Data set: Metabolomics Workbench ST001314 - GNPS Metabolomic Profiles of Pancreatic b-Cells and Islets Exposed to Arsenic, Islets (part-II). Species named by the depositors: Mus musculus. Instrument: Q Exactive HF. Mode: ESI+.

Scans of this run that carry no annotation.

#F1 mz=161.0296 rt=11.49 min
115.0145  999, 129.0302  973, 127.0345  436, 133.0248  206, 132.9585  191, 96.9376  181, 146.9720  164, 113.0189  141, 147.0406  134, 114.9483  116, 147.0165  94, 159.0130  88, 119.0161  70, 97.0038  43, 119.9506  33, 133.0612  31

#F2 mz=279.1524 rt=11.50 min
232.9277  999, 279.1522  636, 250.9386  516, 165.0481  411, 158.9278  277, 84.9597  230, 214.9172  182, 204.9336  159, 186.9231  152, 246.9444  131, 176.9378  127, 149.0235  108, 261.1427  105, 264.9531  65, 80.9480  62, 222.9436  55, 233.9269  39, 237.0304  33

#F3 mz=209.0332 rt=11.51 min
84.9596  999, 162.9989  314, 102.9702  163, 144.9904  111, 177.0096  62, 98.9866  57, 100.9582  42, 181.0067  42, 120.9807  41, 116.9972  36

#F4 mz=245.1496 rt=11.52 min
245.1501  999, 183.9120  344, 217.9540  205, 201.9220  178, 213.9593  114, 199.9433  108, 231.9689  108, 157.0970  100, 203.9390  81, 198.9874  55, 231.0509  52, 219.9323  42, 185.9275  41, 84.9594  32, 217.0336  29, 213.0407  27, 199.0653  25, 55.9346  21

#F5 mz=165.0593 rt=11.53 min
84.9596  999, 102.9701  145, 120.0200  128, 106.9636  120, 104.9482  119, 134.9964  70, 116.9858  69, 121.0164  64, 120.9808  46, 105.9649  33, 138.0303  32

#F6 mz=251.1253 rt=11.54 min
251.1231  999, 206.9794  163, 236.9906  118, 98.9841  67, 188.9686  66, 218.9808  64, 205.0094  49, 192.9633  23, 220.9942  19, 84.9591  16, 174.9524  15, 204.9293  14, 219.0539  14, 207.9802  14, 222.9767  13, 237.9907  12, 204.9688  10, 219.1328  9

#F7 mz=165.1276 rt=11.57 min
104.9634  999, 119.0190  899, 88.9684  749, 101.0084  517, 132.9583  437, 74.9528  295, 150.9687  219, 72.9371  212, 68.9823  197, 118.9428  177, 86.9528  170, 56.9425  160, 90.9479  144, 86.9927  98, 120.0201  93, 102.9479  79, 122.9739  79, 100.9317  75

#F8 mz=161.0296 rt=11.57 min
115.0146  999, 129.0302  936, 127.0346  435, 133.0250  200, 132.9586  192, 96.9378  180, 146.9723  165, 113.0189  151, 114.9484  118, 147.0410  97, 147.0174  91, 159.0129  89, 119.0162  66, 97.0038  43, 119.9503  34, 102.9485  31

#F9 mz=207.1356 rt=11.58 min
98.9596  999, 160.9600  861, 207.1366  718, 84.9598  542, 142.9496  477, 178.9574  462, 192.9684  405, 146.9670  285, 164.9772  202, 165.0074  153, 146.9966  143, 174.9744  138, 161.9612  138, 161.0112  135, 99.9599  97, 100.9907  88, 147.1163  87, 190.0310  86

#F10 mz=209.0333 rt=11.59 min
84.9596  999, 162.9985  295, 102.9702  155, 144.9903  115, 98.9866  65, 177.0089  60, 181.0075  42, 100.9584  42, 120.9814  39, 117.0007  36, 162.9592  35

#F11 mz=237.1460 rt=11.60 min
222.9751  999, 190.9963  586, 192.9647  547, 208.9608  519, 205.0125  502, 84.9595  380, 204.9652  319, 90.9768  304, 190.9524  252, 163.0012  240, 206.9802  209, 144.9920  167, 179.1062  150, 205.0848  147, 174.9538  136, 223.0200  119, 209.0013  104, 223.9756  94

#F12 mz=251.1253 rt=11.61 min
206.9795  999, 236.9908  630, 98.9843  418, 188.9694  376, 218.9820  347, 205.0112  298, 192.9645  126, 219.0516  123, 220.9956  114, 237.9927  94, 84.9594  91, 174.9536  72, 204.9705  72, 204.9292  61, 207.9808  57, 174.9946  54, 232.9943  52, 219.0214  52

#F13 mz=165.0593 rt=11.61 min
84.9596  999, 102.9701  154, 120.0199  143, 106.9636  126, 104.9481  120, 134.9963  72, 116.9857  66, 121.0163  66, 120.9808  52, 138.0306  32, 105.9648  31, 91.9390  31, 104.9635  30, 152.9691  30

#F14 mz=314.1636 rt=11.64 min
300.1480  999, 282.1373  397, 314.1638  111, 301.1510  37

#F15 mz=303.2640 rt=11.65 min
60.0809  999, 288.9281  215, 219.0907  204, 84.9598  151, 275.1185  89, 237.1019  88, 289.0735  73, 257.1142  71, 212.9034  68, 260.9351  66, 274.9057  61, 270.9169  57, 256.8951  56, 201.0803  50, 211.0657  50, 242.9223  45, 55.9345  45, 165.0486  40

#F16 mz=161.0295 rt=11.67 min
115.0145  999, 129.0302  977, 127.0345  441, 133.0247  199, 132.9583  182, 96.9375  165, 146.9719  161, 113.0188  139, 147.0411  137, 114.9483  122, 147.0167  91, 159.0127  78, 119.0159  52, 97.0038  41

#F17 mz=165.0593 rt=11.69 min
84.9597  999, 102.9702  150, 120.0200  137, 106.9637  127, 104.9482  126, 134.9964  75, 116.9858  69, 121.0165  67, 120.9807  56, 138.0305  33, 105.9647  33, 152.9699  31, 104.9636  31

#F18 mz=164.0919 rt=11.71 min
104.9633  999, 119.0188  713, 117.9458  519, 99.9350  515, 88.9683  371, 132.9582  270, 101.0083  247, 150.9687  238, 90.9476  226, 72.9371  209, 74.9527  184, 122.9738  168, 131.9614  165, 105.9347  161, 118.9426  153, 149.9727  119, 135.9567  118, 68.9822  116

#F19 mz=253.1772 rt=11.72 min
221.1515  999, 206.9295  186, 224.9370  180, 238.9448  168, 98.9841  139, 84.9593  134, 90.9764  126, 222.1539  69, 208.9763  55, 160.9244  54, 188.9176  50, 221.1027  42, 240.9396  40, 178.9329  31

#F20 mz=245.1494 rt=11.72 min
245.1505  999, 183.9120  313, 217.9535  224, 201.9221  169, 231.9694  118, 213.9597  114, 157.0969  111, 199.9434  107, 203.9379  68, 227.1822  55, 198.9856  54, 231.0509  53, 185.9269  53, 219.9323  50, 84.9596  31, 217.0345  30, 186.9374  22, 212.9992  21

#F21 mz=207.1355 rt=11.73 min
160.9600  999, 98.9596  889, 207.1371  678, 178.9570  676, 84.9598  662, 142.9491  528, 192.9681  495, 146.9671  418, 164.9780  290, 165.0071  204, 161.9606  140, 146.9947  133, 177.9567  132, 189.1641  119, 100.9907  114, 193.0063  112, 175.0276  109, 99.9605  108

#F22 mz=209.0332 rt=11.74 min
84.9596  999, 162.9986  292, 102.9701  150, 144.9904  98, 177.0097  57, 98.9864  49, 120.9803  41, 181.0051  39, 100.9584  38

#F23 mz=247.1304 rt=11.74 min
247.1287  999, 232.9268  684, 158.9274  344, 84.9597  318, 204.9323  248, 219.0233  217, 182.9037  199, 233.0463  192, 176.9392  165, 184.9138  152, 189.0153  151, 200.9464  149, 186.9257  141, 214.9179  119, 218.9543  118, 183.9124  93, 203.0338  79, 202.9229  77

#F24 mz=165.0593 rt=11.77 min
84.9596  999, 120.0200  145, 102.9702  141, 106.9637  118, 104.9482  116, 116.9857  71, 134.9964  69, 121.0165  65, 120.9808  43, 138.0303  32, 104.9636  31, 105.9650  31

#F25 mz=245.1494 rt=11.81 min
245.1502  999, 183.9120  310, 217.9538  177, 201.9227  154, 217.0756  116, 199.9438  104, 157.0970  102, 213.9583  96, 231.9697  96, 203.9384  80, 198.9871  53, 231.0477  46, 235.0867  46, 185.9267  40, 219.9325  40, 84.9592  33, 217.0325  26, 199.0655  25

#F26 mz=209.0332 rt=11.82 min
84.9597  999, 162.9982  274, 102.9703  151, 144.9903  96, 98.9865  63, 177.0101  50, 181.0057  37, 120.9805  35, 100.9581  34, 116.9975  31

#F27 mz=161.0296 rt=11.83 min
115.0145  999, 129.0301  957, 127.0344  444, 133.0247  188, 96.9374  169, 132.9582  167, 146.9722  152, 113.0187  132, 147.0411  124, 114.9485  116, 147.0168  94, 159.0125  72, 119.0157  57, 97.0038  43

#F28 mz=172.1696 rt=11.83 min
159.0129  999, 158.0170  146, 130.9817  131, 96.9626  118, 116.9660  103, 144.9973  79, 156.9973  63, 80.9450  49, 158.9641  42, 172.1703  40, 112.9670  32

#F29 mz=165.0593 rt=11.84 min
84.9596  999, 120.0199  150, 102.9701  142, 106.9636  132, 104.9481  122, 134.9963  73, 121.0163  72, 116.9857  70, 120.9807  46, 91.9391  33, 138.0304  33, 105.9649  32, 104.9635  31

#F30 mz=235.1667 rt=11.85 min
235.1707  999, 207.0541  842, 163.0275  325, 189.0432  323, 145.0175  125, 100.9910  110, 119.0015  109, 179.1072  63, 84.9595  55, 225.0637  46, 90.9762  43, 181.0379  42, 56.9651  40, 207.0097  35, 203.0631  33, 172.1149  30, 57.0702  30, 221.0709  29

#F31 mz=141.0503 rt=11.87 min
127.0342  999, 113.0187  758, 96.9621  101, 95.0085  66, 75.0998  54, 99.0028  51, 82.9470  44, 107.0410  35, 119.9109  31, 95.0851  30, 105.1124  30

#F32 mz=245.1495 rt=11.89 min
245.1499  999, 183.9119  256, 217.9538  167, 201.9221  136, 157.0967  107, 231.9687  98, 213.9586  91, 199.9430  80, 203.9377  71, 217.0760  67, 231.0481  51, 198.9847  49, 219.9334  38, 84.9593  29, 185.9270  29, 235.0867  26, 217.0318  26, 55.9344  21

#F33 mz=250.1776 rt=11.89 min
250.1792  999, 206.9797  198, 236.9907  145, 98.9844  100, 188.9689  74, 205.0099  63, 218.9811  52, 205.9845  35, 192.9649  33, 84.9598  30, 204.0191  27, 235.9983  24, 218.1253  23, 235.9505  18, 221.9052  18, 222.9390  17, 204.9301  17, 218.0367  15

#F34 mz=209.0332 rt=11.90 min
84.9596  999, 162.9984  287, 102.9702  150, 144.9902  107, 98.9865  58, 177.0086  58, 100.9584  39, 181.0055  38, 120.9810  35, 116.9974  31

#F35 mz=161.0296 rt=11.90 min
115.0146  999, 129.0303  990, 127.0346  449, 133.0249  186, 132.9587  167, 96.9377  163, 146.9723  145, 113.0187  144, 147.0409  122, 114.9486  110, 147.0170  81, 159.0130  67, 119.0188  49, 97.0035  39

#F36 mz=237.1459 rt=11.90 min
237.1496  999, 222.9737  333, 208.9608  225, 190.9980  207, 192.9642  203, 90.9765  161, 84.9597  124, 205.0136  124, 190.9533  100, 204.9666  75, 174.9546  66, 206.9822  64, 163.0024  57, 179.1088  50, 218.9807  40, 177.0096  34, 102.9712  33, 172.1154  32

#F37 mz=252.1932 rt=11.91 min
252.1965  999, 206.9287  302, 224.9367  271, 238.9448  268, 84.9592  229, 98.9841  216, 207.9804  145, 221.1534  98, 160.9240  94, 237.9917  94, 208.9749  70, 219.9818  63, 90.9764  58, 238.9910  53, 188.9182  52, 189.9691  50, 197.1139  40, 223.9334  39

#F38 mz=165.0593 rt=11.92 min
84.9597  999, 120.0200  158, 102.9702  141, 106.9637  134, 104.9482  131, 121.0165  73, 116.9858  70, 134.9964  69, 120.9808  48, 138.0305  34, 91.9391  34, 104.9636  32, 105.9649  32, 152.9693  31

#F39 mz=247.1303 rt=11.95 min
247.1295  999, 219.0906  170, 232.9270  145, 84.9596  94, 158.9277  90, 237.0997  77, 233.0409  70, 204.9333  69, 219.0239  67, 182.9015  65, 149.0599  52, 176.9374  49, 184.9124  43, 189.0170  39, 200.9489  31, 186.9255  30, 218.9534  28, 229.1017  27

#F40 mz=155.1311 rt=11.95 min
113.0188  999, 141.0134  547, 108.9589  138, 106.9435  136, 60.0809  128, 127.0345  107, 99.0033  102, 123.0032  91, 95.0081  59, 80.9927  33, 90.9029  30

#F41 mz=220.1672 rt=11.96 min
90.9765  999, 84.9595  339, 106.0861  210, 206.0116  133, 192.9862  126, 175.0289  100, 203.0645  84, 204.1450  75, 207.0089  72, 207.0534  61, 191.9823  47, 206.9293  45, 205.0114  45, 118.0861  39, 146.0787  36, 102.9704  35

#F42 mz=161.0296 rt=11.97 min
115.0145  999, 129.0301  955, 127.0344  434, 133.0248  205, 96.9375  170, 132.9585  159, 113.0187  146, 146.9720  134, 147.0406  121, 114.9481  107, 147.0164  85, 119.0155  64, 159.0132  63, 97.0040  37

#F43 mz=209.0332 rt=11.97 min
84.9596  999, 162.9985  286, 102.9701  151, 144.9903  103, 177.0083  54, 98.9865  51, 120.9809  43, 181.0059  37, 100.9582  37

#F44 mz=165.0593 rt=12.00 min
84.9596  999, 120.0200  159, 106.9637  140, 102.9701  139, 104.9484  135, 121.0164  72, 116.9858  71, 134.9964  70, 120.9807  46, 138.0305  35, 152.9701  34, 105.9649  33, 91.9393  33

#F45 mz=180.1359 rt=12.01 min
84.9597  999, 102.9702  155, 134.9964  101, 116.9858  93, 120.9808  42

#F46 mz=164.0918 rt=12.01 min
104.9633  999, 119.0189  821, 99.9350  535, 117.9458  506, 88.9683  374, 132.9582  315, 101.0083  298, 150.9686  242, 90.9477  225, 72.9371  217, 74.9528  179, 131.9613  177, 122.9739  172, 105.9347  162, 118.9426  158, 135.9566  131, 87.9716  121, 149.9729  121

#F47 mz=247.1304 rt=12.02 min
247.1282  999, 232.9278  736, 84.9596  348, 158.9278  340, 219.0233  266, 233.0449  244, 204.9327  240, 176.9383  202, 182.9027  198, 184.9114  183, 189.0155  166, 200.9465  162, 186.9252  144, 219.0897  129, 203.0325  108, 222.9450  105, 183.9119  100, 218.9498  94

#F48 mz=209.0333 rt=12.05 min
84.9596  999, 162.9980  270, 102.9701  149, 144.9902  104, 98.9866  60, 177.0113  53, 181.0066  39, 100.9586  36, 120.9812  34

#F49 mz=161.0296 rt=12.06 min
115.0146  999, 129.0302  958, 127.0345  456, 133.0250  195, 96.9376  156, 132.9587  156, 113.0189  146, 146.9722  139, 147.0407  122, 114.9484  106, 147.0167  77, 119.0156  62, 159.0126  61, 97.0038  37

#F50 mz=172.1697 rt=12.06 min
159.0130  999, 158.0171  142, 96.9626  131, 130.9818  125, 116.9661  98, 172.1698  88, 144.9974  77, 156.9973  65, 80.9451  47, 158.9636  44, 112.9669  32

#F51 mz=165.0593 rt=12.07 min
84.9595  999, 120.0199  169, 106.9636  146, 104.9481  145, 102.9700  145, 121.0163  79, 116.9857  70, 134.9962  69, 120.9806  53, 138.0301  36, 91.9391  36, 105.9651  35, 152.9697  34, 104.9634  34

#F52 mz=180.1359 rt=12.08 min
84.9595  999, 102.9701  157, 134.9962  109, 116.9857  95, 120.9807  45

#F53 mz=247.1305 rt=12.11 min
232.9271  999, 158.9270  497, 233.0434  466, 84.9594  449, 204.9342  410, 219.0234  374, 182.9010  348, 184.9111  255, 176.9397  254, 189.0155  232, 218.9526  222, 200.9464  221, 186.9254  185, 202.9207  183, 183.9115  158, 214.9172  155, 217.2739  153, 203.0309  143

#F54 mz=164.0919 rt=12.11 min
104.9633  999, 119.0188  733, 99.9350  579, 117.9458  532, 88.9683  393, 132.9582  319, 101.0083  283, 150.9686  235, 72.9371  220, 90.9476  220, 74.9527  189, 131.9614  185, 105.9347  162, 118.9427  154, 122.9738  152, 68.9822  139, 149.9726  129, 135.9566  121

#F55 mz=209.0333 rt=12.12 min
84.9597  999, 162.9979  270, 102.9701  137, 144.9897  103, 177.0086  50, 98.9869  49, 100.9582  39, 181.0069  35, 116.9975  31, 162.9591  30

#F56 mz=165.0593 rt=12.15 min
84.9596  999, 120.0201  168, 102.9702  147, 106.9637  146, 104.9482  141, 121.0163  80, 134.9964  76, 116.9857  70, 120.9807  55, 138.0303  39, 152.9694  34, 104.9635  33, 91.9392  33, 105.9649  32

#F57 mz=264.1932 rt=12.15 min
264.1943  999, 220.9951  108, 84.9596  79, 232.9268  78, 251.0077  56, 202.9862  51, 217.9522  37, 232.9966  36, 249.9637  34, 236.9578  34, 158.9281  30, 218.9466  30, 235.9647  29, 250.9426  24, 190.9863  24, 219.9994  23, 204.9308  20, 214.9210  18

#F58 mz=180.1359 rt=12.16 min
84.9596  999, 102.9701  153, 134.9963  104, 116.9857  94, 120.9807  43

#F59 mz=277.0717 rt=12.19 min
277.0687  999, 165.0476  320, 262.9237  141, 231.0517  108, 84.9594  95, 248.9351  91, 262.9824  76, 173.0756  71, 232.9241  59, 165.1258  48, 108.0891  46, 245.0647  46, 95.0490  40, 90.9756  38, 177.0931  38

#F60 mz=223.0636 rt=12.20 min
223.0620  999, 207.0320  154, 209.0110  110, 177.9636  106, 163.9771  103, 145.9664  85, 84.9599  85, 163.0284  78, 191.0244  77, 149.0235  62, 191.1046  40, 177.9964  35, 149.9612  33, 91.0570  30, 177.1627  30, 127.9562  29, 181.9884  29, 162.9985  27

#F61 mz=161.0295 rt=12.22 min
129.0301  999, 115.0145  987, 127.0345  438, 133.0249  195, 132.9586  163, 146.9725  157, 113.0187  154, 96.9376  153, 147.0405  132, 114.9485  114, 147.0161  79, 159.0126  70, 119.0156  58, 97.0038  33

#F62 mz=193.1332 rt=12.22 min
149.9601  999, 105.9347  769, 84.9596  498, 167.9713  478, 123.9452  306, 163.9762  229, 89.9398  178, 107.9503  157, 90.9476  144, 131.9604  135, 71.9293  135, 72.9371  134, 117.9457  115, 99.9350  114, 125.9609  99, 55.9346  98, 148.9747  80, 181.9871  76

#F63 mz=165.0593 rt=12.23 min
84.9596  999, 120.0199  173, 106.9637  154, 104.9483  154, 102.9702  135, 121.0164  80, 116.9858  74, 134.9964  70, 120.9808  47, 91.9391  40, 152.9697  38, 138.0304  38, 105.9647  37, 104.9634  33, 102.0092  31

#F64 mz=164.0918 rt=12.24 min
104.9633  999, 119.0188  791, 99.9350  614, 117.9458  513, 88.9683  424, 132.9581  318, 101.0082  290, 150.9687  222, 72.9371  221, 90.9476  217, 74.9527  201, 131.9613  200, 118.9426  165, 105.9347  159, 68.9822  140, 122.9739  138, 149.9727  133, 56.9424  119

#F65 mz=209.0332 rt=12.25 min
84.9596  999, 162.9974  265, 102.9701  138, 144.9901  119, 98.9864  54, 177.0089  50, 100.9584  41, 181.0064  36

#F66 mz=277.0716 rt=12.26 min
277.0711  999, 262.9282  90, 249.1143  72, 231.0555  54, 84.9593  54, 231.1034  54, 248.9336  48, 249.9361  47, 262.9849  41, 232.9233  36, 149.0230  35, 109.1009  32, 57.0699  30, 165.0445  29, 220.9052  28, 213.0418  27, 135.1179  23

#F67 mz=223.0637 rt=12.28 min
223.0623  999, 207.0321  202, 209.0106  161, 177.9631  98, 145.9672  88, 163.9764  81, 163.0280  62, 191.0222  57, 84.9594  56, 149.0233  52, 91.0572  35, 191.1049  31, 162.9957  28, 73.0467  26, 105.9338  26, 149.9610  24, 177.9975  23, 159.9835  20

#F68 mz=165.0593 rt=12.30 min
84.9596  999, 120.0199  187, 106.9637  158, 104.9483  157, 102.9701  152, 121.0164  89, 134.9963  76, 116.9858  72, 120.9808  60, 138.0304  43, 152.9701  41, 91.9391  38, 105.9650  38, 104.9635  32, 119.0189  31

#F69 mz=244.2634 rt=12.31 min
244.2634  999, 189.0481  785, 204.0715  298, 171.0910  57, 203.0636  46, 236.0607  35, 157.0969  32, 76.0758  29, 58.0653  26, 226.1781  25

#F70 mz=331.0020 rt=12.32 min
98.9841  999, 176.9893  183, 174.9919  92, 252.9962  31

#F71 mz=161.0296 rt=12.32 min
115.0145  999, 129.0302  952, 127.0345  425, 133.0247  181, 96.9375  154, 146.9725  151, 132.9584  151, 113.0187  133, 147.0407  128, 114.9482  99, 147.0167  85, 119.0158  55, 159.0132  55, 97.0036  46

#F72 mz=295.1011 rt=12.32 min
295.1001  999, 133.0760  251, 163.0323  241, 248.9005  112, 84.9596  65, 266.9117  61, 174.8997  57, 192.9103  56, 249.0768  44, 149.0237  33, 236.8766  29, 208.8826  28, 254.8863  26, 220.9074  24, 250.8928  24, 268.9078  23, 280.9217  22, 237.1241  21

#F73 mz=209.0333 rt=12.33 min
84.9596  999, 162.9982  267, 102.9702  135, 144.9902  103, 98.9864  62, 177.0105  51, 100.9585  41, 120.9809  33, 181.0043  31

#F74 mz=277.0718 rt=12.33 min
277.0736  999, 149.0233  144, 165.0480  130, 262.9313  71, 84.9600  55, 231.0547  50, 249.1197  42, 248.9367  35, 121.1019  31, 231.9298  29, 249.9360  27, 262.9874  26, 244.9241  26, 263.9466  24, 220.9097  22, 173.0828  18, 90.9771  18
